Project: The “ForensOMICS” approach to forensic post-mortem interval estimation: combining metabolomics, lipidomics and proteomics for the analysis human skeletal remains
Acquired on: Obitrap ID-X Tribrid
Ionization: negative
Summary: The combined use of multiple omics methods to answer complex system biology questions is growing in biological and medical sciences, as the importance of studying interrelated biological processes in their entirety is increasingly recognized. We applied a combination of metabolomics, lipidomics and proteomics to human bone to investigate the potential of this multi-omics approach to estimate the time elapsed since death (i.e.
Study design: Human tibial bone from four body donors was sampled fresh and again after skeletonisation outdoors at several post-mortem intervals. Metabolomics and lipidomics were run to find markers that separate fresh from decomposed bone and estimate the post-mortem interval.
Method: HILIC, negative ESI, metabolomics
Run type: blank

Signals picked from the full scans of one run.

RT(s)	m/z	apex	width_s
453	129.976	1.1e5	3
456	129.976	1.1e5	2
458	112.986	1.4e6	2
458	112.986	1.6e6	4
458	129.976	1.0e5	2
459	132.868	7.1e4	4
459	146.966	1.1e6	2
459	129.976	1.1e5	2
461	146.966	1.1e6	3
461	112.986	1.5e6	3
463	146.966	1.1e6	5
463	129.976	1.1e5	2
465	129.976	1.1e5	3
468	129.976	1.1e5	1
472	146.966	1.1e6	13
472	129.976	1.1e5	4
473	112.986	1.7e6	11
473	118.993	7.0e4	8
475	129.976	1.0e5	3
477	112.986	1.7e6	6
480	129.976	1.1e5	10
481	146.966	1.0e6	11
482	112.986	1.7e6	1
482	118.993	7.1e4	9
486	129.976	9.6e4	1
488	118.993	7.4e4	8
488	129.976	1.1e5	1
492	129.976	1.1e5	6
496	146.966	1.0e6	13
496	129.976	9.6e4	3
499	316.948	2.0e5	86
499	129.976	1.1e5	4
500	384.935	1.1e5	84
501	118.993	7.9e4	7
503	278.000	2.1e5	11
503	235.953	1.1e5	18
505	320.047	1.6e5	8
506	146.966	8.2e5	3
508	146.966	7.9e5	1
508	129.976	9.5e4	3
508	115.921	7.1e4	3
514	146.966	1.0e6	1
515	146.966	1.0e6	2
516	129.976	9.7e4	5
517	146.966	1.0e6	5
519	118.993	7.9e4	15
522	112.986	2.0e6	21
522	146.966	9.6e5	2
522	118.993	9.3e4	5
522	129.976	1.0e5	4
524	264.934	1.3e5	6
524	129.976	1.0e5	2
525	128.960	1.5e5	4
525	348.896	7.9e4	4
526	332.922	1.0e5	7
526	118.993	8.3e4	1
527	129.976	1.0e5	4
528	118.993	8.8e4	2
530	129.976	8.9e4	3
532	146.966	9.7e5	9
532	118.993	9.2e4	8
534	128.035	7.1e4	4
538	129.976	8.7e4	6
540	146.966	9.3e5	9
541	118.993	8.9e4	5
542	129.976	8.3e4	1
545	162.982	5.7e5	143
547	278.000	1.2e5	24
547	362.970	9.8e4	151
547	115.921	7.7e4	7
548	218.963	9.2e4	74
548	146.966	9.3e5	4
548	235.953	7.6e4	22
549	172.958	1.2e5	85
550	118.993	9.6e4	8
551	129.976	1.5e5	11
553	316.948	8.6e5	8
553	180.973	2.5e5	9
553	534.926	1.1e5	5
553	520.911	5.0e5	6
553	656.886	1.9e5	5
553	724.873	1.4e5	4
553	792.861	8.5e4	4
554	384.935	7.3e5	7
554	452.923	6.9e5	6
554	588.898	4.2e5	5
554	330.963	7.7e4	8
554	466.938	1.2e5	6
554	602.914	1.2e5	5
554	398.951	9.0e4	6
554	248.960	7.7e5	10
555	112.986	2.6e6	38
557	118.993	8.3e4	1
558	118.993	8.4e4	2
559	197.963	1.2e5	9
560	320.047	6.8e4	10
560	146.966	9.4e5	6
561	115.921	1.1e5	7
561	129.976	7.9e4	3
562	118.993	7.5e4	4
